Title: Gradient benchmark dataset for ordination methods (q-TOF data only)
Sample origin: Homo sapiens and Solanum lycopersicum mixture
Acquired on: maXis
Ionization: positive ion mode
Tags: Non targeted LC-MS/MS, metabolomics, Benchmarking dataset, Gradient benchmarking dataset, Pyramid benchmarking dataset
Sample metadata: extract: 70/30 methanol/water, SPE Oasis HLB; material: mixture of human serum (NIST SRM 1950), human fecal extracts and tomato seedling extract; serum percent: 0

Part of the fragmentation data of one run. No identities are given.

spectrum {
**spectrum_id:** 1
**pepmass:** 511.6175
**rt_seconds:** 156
"mass","norm. int."
"133.085","100"
"177.111","66"
"511.613","29"
"89.058","23"
"221.138","22"
"102.066","19"
"124.080","19"
"393.210","17"
"481.263","16"
"349.184","13"
}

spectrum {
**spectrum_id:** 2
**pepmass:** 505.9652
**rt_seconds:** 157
"mass","norm. int."
"133.085","100"
"177.112","44"
"89.058","43"
"102.067","16"
"87.043","12"
"124.080","11"
"221.137","9"
"134.089","8"
"239.151","7"
"131.068","6"
}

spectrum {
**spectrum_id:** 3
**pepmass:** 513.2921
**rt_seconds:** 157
"mass","norm. int."
"133.085","100"
"177.111","70"
"89.059","39"
"437.234","24"
"481.261","22"
"393.208","21"
"221.137","17"
"124.079","16"
"87.042","13"
"102.067","12"
}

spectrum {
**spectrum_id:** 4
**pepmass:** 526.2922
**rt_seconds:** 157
"mass","norm. int."
"133.085","100"
"526.287","74"
"177.111","69"
"144.076","33"
"188.102","24"
"89.058","22"
"251.079","21"
"221.139","19"
"102.066","19"
"166.089","18"
}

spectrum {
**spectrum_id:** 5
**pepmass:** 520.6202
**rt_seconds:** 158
"mass","norm. int."
"133.085","100"
"177.112","61"
"89.058","36"
"102.067","17"
"221.138","15"
"174.073","9"
"294.113","8"
"400.153","8"
"144.078","7"
"283.174","7"
}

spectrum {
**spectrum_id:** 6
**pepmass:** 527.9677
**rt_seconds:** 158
"mass","norm. int."
"133.085","100"
"177.111","67"
"89.058","42"
"437.237","22"
"221.138","22"
"102.066","18"
"144.076","18"
"124.080","16"
"349.182","16"
"481.261","15"
}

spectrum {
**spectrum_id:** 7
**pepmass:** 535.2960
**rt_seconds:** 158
"mass","norm. int."
"133.085","100"
"177.112","72"
"89.058","26"
"221.140","20"
"144.077","18"
"166.089","15"
"283.173","14"
"174.072","13"
"196.084","11"
"102.066","9"
}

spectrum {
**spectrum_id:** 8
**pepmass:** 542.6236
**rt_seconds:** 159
"mass","norm. int."
"133.085","100"
"177.111","74"
"540.629","69"
"540.962","69"
"156.076","43"
"144.077","28"
"221.138","23"
"510.331","22"
"89.057","21"
"166.088","21"
}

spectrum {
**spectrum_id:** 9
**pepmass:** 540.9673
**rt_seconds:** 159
"mass","norm. int."
"133.085","100"
"177.111","67"
"89.058","27"
"540.964","27"
"102.067","25"
"221.139","21"
"144.076","21"
"124.079","15"
"437.237","15"
"525.287","15"
}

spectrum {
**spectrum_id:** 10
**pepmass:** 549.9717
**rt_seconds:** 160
"mass","norm. int."
"133.084","100"
"177.112","76"
"144.076","31"
"89.058","27"
"221.139","19"
"166.090","18"
"188.101","16"
"547.356","16"
"174.072","14"
"156.076","13"
}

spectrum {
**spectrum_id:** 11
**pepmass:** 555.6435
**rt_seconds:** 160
"mass","norm. int."
"133.085","100"
"555.637","98"
"177.111","72"
"144.076","36"
"166.090","31"
"188.104","26"
"102.067","22"
"221.140","22"
"89.058","20"
"393.208","14"
}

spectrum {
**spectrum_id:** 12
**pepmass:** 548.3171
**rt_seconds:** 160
"mass","norm. int."
"133.085","100"
"177.112","55"
"156.076","31"
"89.058","31"
"221.138","17"
"546.355","17"
"102.067","14"
"492.322","10"
"510.335","10"
"144.076","10"
}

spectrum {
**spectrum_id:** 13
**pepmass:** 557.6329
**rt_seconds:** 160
"mass","norm. int."
"133.085","100"
"177.112","65"
"102.066","25"
"89.058","24"
"555.300","21"
"144.076","20"
"555.638","17"
"221.139","17"
"124.080","15"
"146.093","12"
}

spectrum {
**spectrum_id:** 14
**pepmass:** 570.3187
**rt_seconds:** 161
"mass","norm. int."
"570.312","100"
"133.085","98"
"177.111","77"
"144.077","40"
"89.058","29"
"166.089","28"
"221.139","26"
"188.102","25"
"210.116","17"
"277.093","14"
}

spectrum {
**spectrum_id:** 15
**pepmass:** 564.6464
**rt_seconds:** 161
"mass","norm. int."
"133.085","100"
"177.110","60"
"89.058","32"
"102.067","20"
"221.138","17"
"144.076","17"
"166.090","12"
"124.080","9"
"283.174","8"
"87.043","8"
}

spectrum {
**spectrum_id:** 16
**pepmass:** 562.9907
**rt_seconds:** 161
"mass","norm. int."
"133.085","100"
"177.111","50"
"89.058","27"
"102.066","21"
"221.138","16"
"124.080","11"
"87.043","8"
"144.076","7"
"134.088","7"
"283.175","6"
}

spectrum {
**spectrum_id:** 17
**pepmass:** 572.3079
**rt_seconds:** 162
"mass","norm. int."
"133.085","100"
"177.112","71"
"89.058","28"
"102.067","26"
"144.076","24"
"570.314","18"
"221.138","18"
"569.979","17"
"146.093","16"
"166.089","15"
}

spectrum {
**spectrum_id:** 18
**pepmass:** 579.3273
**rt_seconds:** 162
"mass","norm. int."
"133.085","100"
"177.111","54"
"89.058","31"
"102.066","20"
"144.077","14"
"221.139","12"
"124.079","11"
"166.089","10"
"188.102","9"
"283.174","9"
}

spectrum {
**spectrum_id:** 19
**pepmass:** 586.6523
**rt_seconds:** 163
"mass","norm. int."
"586.659","100"
"133.085","81"
"177.111","53"
"584.991","21"
"89.059","18"
"584.656","18"
"102.066","17"
"144.076","16"
"221.137","15"
"124.080","13"
}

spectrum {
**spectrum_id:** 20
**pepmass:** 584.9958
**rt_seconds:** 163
"mass","norm. int."
"133.085","100"
"177.111","67"
"89.059","29"
"144.076","26"
"102.065","23"
"221.138","21"
"124.079","19"
"166.088","17"
"584.990","14"
"481.265","12"
}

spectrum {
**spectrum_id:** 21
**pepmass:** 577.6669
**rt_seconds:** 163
"mass","norm. int."
"133.085","100"
"177.111","45"
"89.058","33"
"102.066","18"
"221.138","14"
"124.080","11"
"87.042","8"
"134.088","7"
"117.089","7"
"178.115","6"
}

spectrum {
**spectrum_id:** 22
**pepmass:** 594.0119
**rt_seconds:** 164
"mass","norm. int."
"133.084","100"
"177.111","57"
"89.058","34"
"102.067","20"
"470.260","15"
"221.136","13"
"144.077","12"
"124.080","11"
"87.042","8"
"345.180","8"
}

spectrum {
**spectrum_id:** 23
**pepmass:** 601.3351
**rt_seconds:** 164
"mass","norm. int."
"601.335","100"
"133.084","95"
"177.112","62"
"144.076","26"
"89.058","19"
"221.137","18"
"146.092","18"
"102.066","18"
"599.663","17"
"166.089","17"
}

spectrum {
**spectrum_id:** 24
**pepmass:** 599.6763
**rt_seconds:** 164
"mass","norm. int."
"133.085","100"
"177.112","46"
"89.058","27"
"221.139","19"
"144.076","17"
"166.089","16"
"188.102","16"
"102.066","13"
"437.234","12"
"124.080","10"
}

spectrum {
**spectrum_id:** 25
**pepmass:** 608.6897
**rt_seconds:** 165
"mass","norm. int."
"133.085","100"
"177.112","49"
"89.058","22"
"102.066","15"
"124.080","12"
"221.137","12"
"180.100","10"
"87.043","8"
"283.172","7"
"134.087","6"
}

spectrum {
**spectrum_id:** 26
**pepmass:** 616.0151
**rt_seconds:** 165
"mass","norm. int."
"133.084","100"
"177.111","57"
"616.011","41"
"221.140","20"
"89.059","19"
"144.077","15"
"283.177","14"
"393.209","13"
"188.103","12"
"102.067","10"
}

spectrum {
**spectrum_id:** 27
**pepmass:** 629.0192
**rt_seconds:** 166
"mass","norm. int."
"133.084","100"
"177.112","79"
"144.076","40"
"166.091","27"
"221.138","26"
"629.013","25"
"89.059","23"
"188.103","21"
"124.078","19"
"102.066","15"
}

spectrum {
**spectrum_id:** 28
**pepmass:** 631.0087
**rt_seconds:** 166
"mass","norm. int."
"133.084","100"
"177.112","60"
"89.058","27"
"221.138","24"
"144.076","21"
"166.089","19"
"102.066","16"
"188.102","15"
"629.021","13"
"146.092","12"
}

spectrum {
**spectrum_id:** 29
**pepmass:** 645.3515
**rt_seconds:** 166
"mass","norm. int."
"133.085","100"
"177.111","71"
"144.077","31"
"643.353","30"
"166.089","30"
"221.140","27"
"188.102","24"
"283.176","20"
"89.059","19"
"210.117","17"
}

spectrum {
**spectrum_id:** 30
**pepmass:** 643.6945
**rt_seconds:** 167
"mass","norm. int."
"133.084","100"
"177.112","72"
"166.088","33"
"188.104","28"
"221.139","25"
"602.018","19"
"89.059","15"
"283.175","14"
"144.077","12"
"393.204","12"
}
